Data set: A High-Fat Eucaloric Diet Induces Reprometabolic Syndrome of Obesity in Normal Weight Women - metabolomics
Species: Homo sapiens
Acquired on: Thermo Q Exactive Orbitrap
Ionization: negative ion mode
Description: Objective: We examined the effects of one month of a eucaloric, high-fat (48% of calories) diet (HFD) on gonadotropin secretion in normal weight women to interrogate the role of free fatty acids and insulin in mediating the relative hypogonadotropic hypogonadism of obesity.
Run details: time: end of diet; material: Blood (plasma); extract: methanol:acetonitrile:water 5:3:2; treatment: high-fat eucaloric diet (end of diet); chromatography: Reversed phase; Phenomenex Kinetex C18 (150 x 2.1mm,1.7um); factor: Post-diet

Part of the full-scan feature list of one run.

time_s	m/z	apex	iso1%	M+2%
174	593.373	2.3e5	-	-
174	180.077	1.8e5	-	-
174	362.286	1.6e5	-	-
174	190.061	1.4e5	-	-
174	212.057	1.3e5	-	-
174	149.054	1.3e5	-	-
174	189.041	1.1e5	-	-
174	265.096	1.1e5	-	-
174	262.085	1.1e5	-	-
174	117.931	1.1e5	-	-
174	861.550	1.0e5	-	-
174	340.204	9.5e4	-	-
174	144.922	9.2e4	-	-
174	551.363	9.1e4	-	-
174	238.093	8.9e4	-	-
174	234.099	8.4e4	-	-
174	192.088	1.3e5	-	-
174	144.019	8.7e4	-	-
175	392.284	1.1e5	-	-
175	136.890	8.5e4	-	-
175	149.035	8.4e4	-	-
175	176.046	1.5e5	-	-
175	341.270	1.2e5	-	-
175	141.066	7.9e4	-	-
176	752.551	1.2e5	-	-
176	123.038	1.1e5	-	-
176	790.535	1.6e5	-	-
176	248.080	8.0e4	-	-
177	106.036	4.3e5	-	-
177	116.933	2.1e5	-	-
177	375.269	1.2e5	-	-
177	84.021	1.1e5	-	-
177	389.289	1.1e5	-	-
177	594.376	1.0e5	-	-
177	124.998	9.4e4	-	-
177	886.554	1.7e5	-	-
177	284.127	1.4e5	-	-
177	213.097	1.4e5	-	-
177	121.003	1.0e5	-	-
177	110.023	9.1e4	-	-
177	172.087	8.6e4	-	-
177	175.081	7.1e4	-	-
177	157.122	2.4e5	-	-
177	777.564	2.2e5	-	-
178	106.036	3.4e5	-	-
178	65.060	1.8e5	-	-
178	253.103	1.1e5	-	-
178	100.003	1.0e5	-	-
178	76.986	9.9e4	-	-
178	262.085	7.4e4	-	-
178	66.016	7.3e4	-	-
178	241.084	2.5e5	-	-
178	166.061	2.4e5	-	-
178	268.132	2.3e5	-	-
178	270.111	1.7e5	-	-
178	217.073	1.3e5	-	-
178	277.096	1.1e5	-	-
178	206.068	1.1e5	-	-
178	176.065	9.6e4	-	-
178	231.088	9.5e4	-	-
178	337.236	3.0e5	-	-
178	374.282	2.2e5	-	-
178	729.626	1.8e5	65	-
178	807.603	1.5e5	-	-
178	208.062	1.4e5	-	-
178	367.297	1.3e5	-	-
178	320.271	1.3e5	-	-
178	323.138	1.1e5	-	-
178	85.173	9.0e4	-	-
179	315.254	4.0e5	-	-
179	323.221	4.0e5	-	-
179	533.455	2.7e5	54	-
179	417.341	2.6e5	-	-
179	447.348	1.6e5	-	-
179	353.281	1.5e5	-	-
179	194.905	1.1e5	-	-
179	239.069	8.7e4	-	-
179	65.171	8.6e4	-	-
179	141.019	3.6e5	-	-
179	174.041	3.4e5	-	-
179	355.158	1.9e5	-	-
179	209.058	1.4e5	-	-
179	236.094	1.3e5	-	-
179	559.471	1.8e5	-	-
180	885.550	4.0e5	-	-
180	326.188	2.0e5	-	-
180	194.048	1.2e5	-	-
180	84.725	1.1e5	-	-
180	392.284	9.8e4	-	-
180	209.083	9.5e4	-	-
180	128.034	2.3e5	-	-
180	521.334	1.3e5	-	-
180	343.267	1.0e5	-	-
181	67.950	4.2e5	-	-
181	585.487	4.1e5	50	-
181	755.642	3.7e5	61	-
181	180.033	2.9e5	-	-
181	341.270	2.8e5	-	-
181	379.297	2.5e5	-	-
181	365.281	1.8e5	-	-
181	443.357	1.6e5	-	-
181	340.203	1.4e5	-	-
181	245.116	1.3e5	-	-
181	67.950	1.2e5	-	-
181	421.166	1.0e5	-	-
181	349.236	4.2e5	-	-
181	400.297	3.8e5	-	-
181	242.176	3.5e5	-	-
181	317.226	3.2e5	-	-
181	346.286	2.9e5	-	-
181	363.252	2.8e5	-	-
181	768.546	2.8e5	-	-
181	833.619	2.7e5	58	-
181	189.089	2.6e5	-	-
181	140.045	2.5e5	-	-
181	393.313	2.5e5	-	-
181	418.308	1.8e5	-	-
181	68.062	1.7e5	-	-
181	268.095	1.5e5	-	-
181	415.308	1.4e5	-	-
181	449.364	1.3e5	-	-
181	279.233	1.3e5	-	-
181	70.563	1.2e5	-	-
181	171.102	1.2e5	-	-
181	752.552	1.0e5	-	-
181	429.213	9.7e4	-	-
181	312.255	8.5e4	-	-
181	154.061	1.8e5	-	-
181	84.019	1.7e5	-	-
181	115.039	8.8e4	-	-
181	134.054	3.6e5	-	-
181	151.061	2.5e5	-	-
181	192.077	1.9e5	-	-
181	164.057	1.5e5	-	-
181	94.028	1.3e5	-	-
181	116.934	1.2e5	-	-
181	259.095	9.1e4	-	-
181	220.084	8.5e4	-	-
182	164.046	3.9e5	-	-
182	137.034	2.9e5	-	-
182	152.045	2.5e5	-	-
182	131.009	2.1e5	-	-
182	312.172	1.8e5	-	-
182	111.055	1.7e5	-	-
182	232.084	1.3e5	-	-
182	238.093	1.1e5	-	-
182	284.127	1.0e5	-	-
182	117.931	1.2e5	-	-
182	140.985	1.1e5	-	-
183	389.336	1.4e5	-	-
183	83.026	8.4e4	-	-
183	533.352	3.5e5	46	-
183	112.984	2.6e5	-	-
183	739.512	2.1e5	-	-
183	285.083	1.2e5	-	-
183	816.577	1.1e5	-	-
183	116.893	1.1e5	-	-
183	594.376	9.2e4	-	-
183	389.288	8.3e4	-	-
183	611.384	2.6e5	-	-
183	857.519	1.3e5	-	-
183	671.351	1.2e5	-	-
183	598.371	1.1e5	-	-
183	818.591	1.1e5	-	-
183	778.563	8.7e4	-	-
183	85.173	7.7e4	-	-
183	82.947	7.4e4	-	-
184	267.233	1.2e5	-	-
184	190.109	1.1e5	-	-
184	657.335	1.0e5	-	-
184	366.268	8.8e4	-	-
184	273.111	6.0e4	-	-
184	121.014	1.1e5	-	-
184	612.386	1.2e5	-	-
184	201.957	9.3e4	-	-
185	206.068	9.7e4	-	-
185	887.559	6.8e4	-	-
185	285.111	6.0e4	-	-
186	133.998	7.0e4	-	-
186	449.295	6.8e4	-	-
186	135.944	2.3e5	-	-
186	299.099	1.1e5	-	-
186	218.068	1.0e5	-	-
186	140.939	8.9e4	-	-
186	702.597	7.9e4	-	-
186	149.035	7.9e4	-	-
186	802.561	1.1e5	-	-
186	185.027	9.2e4	-	-
186	140.024	8.4e4	-	-
186	94.979	7.2e4	-	-
186	228.108	6.1e4	-	-
187	206.076	6.8e4	-	-
187	117.932	1.1e5	-	-
187	151.025	1.1e5	-	-
188	128.009	9.1e4	-	-
188	306.122	8.1e4	-	-
188	238.110	8.0e4	-	-
188	141.066	6.1e4	-	-
188	539.432	1.1e5	-	-
188	259.095	1.0e5	-	-
188	240.108	7.3e4	-	-
188	295.143	6.9e4	-	-
189	265.148	3.1e5	-	-
189	599.545	1.6e5	-	-
189	779.570	7.4e4	-	-
189	362.286	1.7e5	-	-
189	212.077	9.7e4	-	-
189	151.070	8.7e4	-	-
189	113.071	6.6e4	-	-
189	139.014	7.5e4	-	-
189	66.016	7.2e4	-	-
190	129.031	7.5e4	-	-
190	256.132	7.2e4	-	-
190	425.364	1.5e5	-	-
190	140.939	9.3e4	-	-
190	239.060	6.8e4	-	-
191	149.035	8.6e4	-	-
191	200.077	6.5e4	-	-
191	295.106	6.4e4	-	-
192	183.030	1.2e5	-	-
192	221.058	1.1e5	-	-
192	612.332	1.1e5	-	-
192	197.046	9.0e4	-	-
192	151.070	8.1e4	-	-
192	174.030	8.1e4	-	-
192	159.999	1.2e5	-	-
192	96.044	7.5e4	-	-
192	258.100	6.5e4	-	-
193	76.986	8.3e4	-	-
193	240.108	7.4e4	-	-
193	116.893	1.2e5	-	-
193	162.086	1.1e5	-	-
193	117.932	9.8e4	-	-
193	209.083	8.7e4	-	-
193	160.936	7.9e4	-	-
193	158.059	7.0e4	-	-
193	137.939	9.3e4	-	-
193	213.097	8.2e4	-	-
194	295.264	3.9e5	-	-
194	172.051	1.5e5	-	-
195	320.138	1.5e5	-	-
195	346.154	1.2e5	-	-
195	295.143	1.2e5	-	-
195	207.088	8.0e4	-	-
195	269.127	6.9e4	-	-
195	124.059	6.1e4	-	-
196	267.100	1.3e5	-	-
196	344.138	1.3e5	-	-
196	217.120	1.0e5	-	-
196	279.111	3.6e5	-	-
196	276.100	2.2e5	-	-
196	163.098	1.1e5	-	-
196	201.052	9.8e4	-	-
196	215.093	9.5e4	-	-
196	105.019	8.9e4	-	-
196	154.025	8.5e4	-	-
196	176.065	8.4e4	-	-
196	166.025	7.7e4	-	-
196	271.095	7.0e4	-	-
196	148.087	6.8e4	-	-
196	253.096	2.0e5	-	-
196	145.038	1.5e5	-	-
196	318.122	1.4e5	-	-
196	99.990	9.1e4	-	-
196	140.985	8.1e4	-	-
197	277.096	1.4e5	-	-
197	306.122	1.3e5	-	-
197	212.077	1.2e5	-	-
197	317.127	1.2e5	-	-
197	236.094	1.2e5	-	-
197	140.939	1.2e5	-	-
197	259.095	9.5e4	-	-
197	835.533	8.5e4	-	-
197	211.081	8.4e4	-	-
197	453.271	8.4e4	-	-
197	657.335	6.3e4	-	-
197	284.127	1.2e5	-	-
197	117.931	9.8e4	-	-
197	116.934	8.8e4	-	-
197	294.123	8.6e4	-	-
198	103.016	2.0e5	-	-
198	129.019	8.7e4	-	-
198	180.041	7.4e4	-	-
198	245.116	1.1e5	-	-
198	109.014	1.1e5	-	-
198	96.019	1.0e5	-	-
198	98.011	8.3e4	-	-
198	303.112	1.5e5	-	-
198	238.093	1.1e5	-	-
198	185.070	1.0e5	-	-
198	154.025	1.0e5	-	-
198	128.009	9.5e4	-	-
198	113.071	7.5e4	-	-
200	229.084	3.9e5	-	-
200	305.127	3.6e5	-	-
200	291.112	3.3e5	-	-
200	119.043	2.5e5	-	-
200	332.138	2.5e5	-	-
200	208.062	2.1e5	-	-
200	290.116	1.8e5	-	-
200	319.143	1.5e5	-	-
200	296.127	1.4e5	-	-
200	294.111	1.3e5	-	-
200	295.264	1.0e5	-	-
200	256.132	9.5e4	-	-
200	179.057	2.5e5	-	-
200	122.054	1.7e5	-	-
200	106.051	1.0e5	-	-
200	583.257	9.4e4	-	-
200	85.003	3.1e5	-	-
200	139.014	1.1e5	-	-
200	109.022	9.1e4	-	-
201	108.032	1.9e5	-	-
201	84.021	1.1e5	-	-
201	72.992	1.9e5	-	-
201	103.016	1.4e5	-	-
201	206.068	1.3e5	-	-
201	309.122	1.2e5	-	-
201	100.003	1.2e5	-	-
201	259.095	1.1e5	-	-
201	112.014	1.0e5	-	-
201	79.016	1.0e5	-	-
201	109.014	9.7e4	-	-
201	176.065	7.8e4	-	-
201	214.073	4.2e5	-	-
201	191.057	4.0e5	-	-
201	116.924	3.6e5	-	-
201	253.084	1.6e5	-	-
201	265.096	1.6e5	-	-
201	203.068	1.3e5	-	-
201	221.121	8.8e4	-	-
201	66.016	8.7e4	-	-
201	139.061	7.9e4	-	-
201	124.058	7.3e4	-	-
202	262.085	1.4e5	-	-
202	147.074	9.4e4	-	-
202	180.041	7.2e4	-	-
202	295.106	6.8e4	-	-
202	173.057	4.2e5	-	-
202	67.029	3.7e5	-	-
202	94.040	3.7e5	-	-
202	250.085	2.9e5	-	-
202	226.092	2.0e5	-	-
202	100.039	1.9e5	-	-
202	226.073	1.6e5	-	-
202	246.100	1.1e5	-	-
202	99.990	1.0e5	-	-
202	137.071	1.0e5	-	-
202	111.038	8.2e4	-	-
203	98.011	9.3e4	-	-
203	140.985	7.5e4	-	-
203	254.080	1.1e5	-	-
203	76.986	7.2e4	-	-
204	92.013	1.0e5	-	-
204	340.203	8.8e4	-	-
204	280.095	8.2e4	-	-
204	467.286	7.6e4	-	-
204	114.008	2.5e5	-	-
204	131.011	1.3e5	-	-
204	194.046	1.3e5	-	-
204	593.479	1.1e5	-	-
205	116.924	3.0e5	-	-
205	106.010	1.5e5	-	-
205	116.934	8.0e4	-	-
205	248.080	6.3e4	-	-
206	116.961	8.5e4	-	-
206	137.071	8.3e4	-	-
206	117.931	8.0e4	-	-
206	117.931	7.4e4	-	-
206	159.941	6.5e4	-	-
206	139.061	6.5e4	-	-
206	180.033	1.3e5	-	-
206	495.406	1.1e5	-	-
206	206.076	7.5e4	-	-
207	100.003	9.9e4	-	-
207	76.986	8.2e4	-	-
207	167.056	7.6e4	-	-
207	176.065	6.5e4	-	-
207	98.011	1.1e5	-	-
207	160.087	7.1e4	-	-
207	230.068	1.3e5	-	-
207	154.025	1.2e5	-	-
207	192.088	9.5e4	-	-
207	125.017	7.9e4	-	-
207	137.939	7.5e4	-	-
208	108.046	1.6e5	-	-
208	221.058	1.2e5	-	-
208	188.021	1.1e5	-	-
208	160.038	8.8e4	-	-
208	120.043	1.7e5	-	-
208	180.033	1.2e5	-	-
208	147.038	6.8e4	-	-
209	351.252	1.5e5	-	-
209	402.313	8.3e4	-	-
209	70.816	8.3e4	-	-
209	176.057	3.2e5	-	-
209	218.068	1.4e5	-	-
209	174.030	9.2e4	-	-
209	129.031	8.5e4	-	-
209	87.007	8.4e4	-	-
